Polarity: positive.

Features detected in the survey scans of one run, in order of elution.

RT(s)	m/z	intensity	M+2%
353	775.232	2.9e1	-
354	139.043	5.0e1	-
354	130.972	2.9e1	-
354	171.153	1.6e1	-
354	984.519	9.1e0	-
354	121.037	2.2e1	-
355	237.964	2.8e1	-
355	689.219	5.4e1	-
356	341.142	2.6e1	-
356	142.968	9.1e0	-
356	358.154	2.3e1	-
357	115.967	1.4e1	-
357	1023.450	3.0e1	-
357	186.966	3.0e1	-
357	1310.372	2.2e1	-
358	685.193	3.4e1	-
358	102.096	2.2e1	-
358	158.004	1.3e1	-
358	745.215	2.8e1	-
359	801.239	1.3e1	-
359	100.510	1.1e1	-
359	155.002	3.2e1	-
360	1309.090	1.1e1	-
361	130.975	3.3e1	-
361	128.959	3.4e1	-
362	158.009	1.5e1	-
362	776.217	1.8e1	-
363	631.184	4.7e1	-
363	111.991	1.3e1	-
363	775.229	5.3e1	-
363	631.167	4.4e1	-
363	110.020	1.4e1	-
364	128.954	3.7e1	-
364	497.151	1.3e1	-
364	329.079	1.1e1	-
364	331.093	4.4e1	-
364	130.969	3.2e1	-
364	527.169	3.1e1	-
364	353.094	3.0e1	-
364	761.212	3.0e1	-
364	201.011	2.5e1	-
365	761.197	3.2e1	-
366	155.007	3.4e1	-
366	629.146	4.8e1	-
366	671.206	4.1e1	-
367	630.165	1.4e1	-
367	639.182	1.9e1	-
368	112.967	1.2e1	-
368	817.250	1.9e1	-
368	325.130	1.5e1	-
369	115.971	1.6e1	-
370	128.957	3.9e1	-
370	102.097	1.8e1	-
370	100.512	1.7e1	-
371	185.989	1.2e1	-
371	142.969	1.1e1	-
371	117.964	9.1e0	-
371	110.022	1.8e1	-
371	817.232	1.7e1	-
372	130.973	3.8e1	-
372	823.350	3.6e1	-
372	557.173	4.6e1	-
373	659.202	3.4e1	-
373	801.250	1.8e1	-
373	182.990	2.3e1	-
373	201.017	2.1e1	-
374	115.082	2.4e1	-
375	479.136	1.4e1	-
375	316.167	4.2e1	-
376	1123.119	1.0e1	-
376	155.007	2.8e1	-
377	161.139	2.5e1	-
377	177.063	1.2e1	-
377	115.968	1.2e1	-
378	481.322	5.5e1	-
378	179.151	4.1e1	-
378	197.160	3.2e1	-
378	301.264	4.1e1	-
378	613.168	3.8e1	-
378	257.234	2.4e1	-
378	714.313	2.1e1	-
378	612.177	1.7e1	-
378	643.355	1.3e1	-
379	130.970	3.2e1	-
380	201.014	2.4e1	-
381	457.123	2.0e1	-
381	182.985	1.9e1	-
381	387.121	1.2e1	-
382	155.003	2.9e1	-
383	874.177	3.6e1	-
383	605.298	1.1e1	-
383	255.219	5.6e1	-
383	824.301	4.5e1	-
383	810.292	3.0e1	-
383	817.218	2.9e1	-
383	548.296	2.5e1	-
384	778.252	4.6e1	-
384	779.236	2.7e1	-
384	601.342	1.0e1	-
384	128.952	3.2e1	-
384	803.235	1.7e1	-
384	982.859	9.6e0	-
384	880.187	9.1e0	-
385	111.994	2.1e1	-
385	112.017	1.9e1	-
385	110.022	1.7e1	-
385	159.120	1.2e1	-
386	195.142	2.4e1	-
387	130.972	4.7e1	-
387	729.220	4.6e1	-
387	166.090	1.8e1	-
389	405.127	2.1e1	-
391	597.300	1.6e1	-
391	185.993	1.3e1	-
391	145.935	9.3e0	-
391	509.151	9.1e0	-
393	100.511	1.5e1	-
394	186.958	2.2e1	-
394	102.097	2.7e1	-
394	111.989	1.7e1	-
394	801.281	1.4e1	-
395	169.984	1.6e1	-
396	549.317	5.4e1	-
396	729.374	1.4e1	-
396	139.991	9.5e0	-
397	182.989	2.6e1	-
398	1461.736	1.4e1	-
398	128.958	4.3e1	-
398	550.329	1.6e1	-
398	100.510	1.4e1	-
400	301.268	1.9e1	-
400	115.970	1.5e1	-
400	477.304	9.1e0	-
401	201.016	2.1e1	-
401	111.986	1.9e1	-
402	169.987	1.2e1	-
404	177.062	9.1e0	-
404	102.096	1.9e1	-
405	186.965	3.1e1	-
405	112.020	2.7e1	-
405	110.023	1.9e1	-
406	675.222	1.5e1	-
406	182.990	2.9e1	-
406	100.513	1.5e1	-
407	285.177	2.1e1	-
408	159.974	9.1e0	-
409	115.968	1.6e1	-
409	155.006	3.9e1	-
411	112.965	1.0e1	-
411	102.097	2.4e1	-
412	115.972	1.8e1	-
412	599.171	1.5e1	-
414	110.021	1.8e1	-
415	169.988	1.6e1	-
415	186.962	2.3e1	-
415	115.968	1.3e1	-
415	185.989	1.3e1	-
415	100.512	1.1e1	-
415	159.971	9.1e0	-
416	111.990	2.1e1	-
416	1464.156	8.9e0	-
417	182.994	1.9e1	-
418	128.956	4.5e1	-
420	186.966	2.8e1	-
420	115.970	1.3e1	-
420	847.251	1.1e1	-
420	143.966	9.5e0	-
422	112.520	9.1e0	-
422	599.316	4.1e1	-
422	182.990	3.1e1	-
423	330.086	4.1e1	-
423	616.309	1.4e1	-
423	100.512	1.3e1	-
423	430.018	2.7e1	-
424	188.053	1.9e1	-
424	184.993	1.1e1	-
425	112.020	2.6e1	-
425	645.311	1.2e1	-
426	114.979	9.1e0	-
427	712.223	4.7e1	-
427	681.431	5.0e1	-
427	257.197	4.8e1	-
427	709.398	1.8e1	-
427	683.238	1.3e1	-
427	475.356	1.2e1	-
428	346.269	5.1e1	-
428	235.175	4.1e1	-
428	107.089	2.0e1	-
428	265.222	1.8e1	-
428	110.020	1.5e1	-
428	111.990	1.5e1	-
428	585.416	1.4e1	-
428	213.155	3.9e1	-
428	177.131	3.5e1	-
428	311.230	3.1e1	-
428	239.186	1.6e1	-
429	159.120	3.2e1	-
429	374.299	4.5e1	-
429	307.092	3.7e1	-
429	387.153	2.5e1	-
